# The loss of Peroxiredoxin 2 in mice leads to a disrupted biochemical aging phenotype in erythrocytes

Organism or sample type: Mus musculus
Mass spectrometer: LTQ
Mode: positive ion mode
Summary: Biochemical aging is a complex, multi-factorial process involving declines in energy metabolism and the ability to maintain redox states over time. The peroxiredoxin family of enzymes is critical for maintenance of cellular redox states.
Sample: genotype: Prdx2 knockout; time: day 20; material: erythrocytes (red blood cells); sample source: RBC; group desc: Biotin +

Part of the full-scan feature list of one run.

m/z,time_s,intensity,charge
790.5,367,8.9e4,1
174.2,367,6.6e4,-
328.8,367,6.7e4,-
788.5,368,7.1e5,1
172.9,368,5.8e5,-
611.2,368,9.9e4,-
330.8,368,8.6e4,-
174.9,369,3.6e5,-
204.7,369,3.4e5,-
177.0,369,2.3e5,-
204.1,369,1.1e5,-
526.1,369,8.2e4,-
806.0,369,1.6e5,-
208.7,369,1.4e5,-
746.4,369,8.6e4,1
485.0,369,6.8e4,-
206.8,370,1.7e5,-
483.4,370,8.3e4,-
306.5,370,8.1e4,-
312.3,370,7.3e4,-
593.4,370,6.4e4,-
180.8,370,8.8e5,-
148.9,370,4.3e5,-
410.6,370,1.6e5,-
422.7,370,9.0e4,-
436.0,370,6.5e4,-
394.4,371,2.2e5,-
571.5,371,6.6e4,1
329.9,371,6.5e4,-
198.8,371,3.1e5,1
411.5,371,3.3e5,-
391.1,371,2.1e5,1
194.2,371,7.1e4,-
527.3,371,6.6e4,-
102.2,372,3.3e5,-
828.7,372,1.4e5,-
407.5,372,1.1e5,-
176.0,372,7.8e4,-
409.7,372,7.6e4,-
194.8,372,2.5e5,-
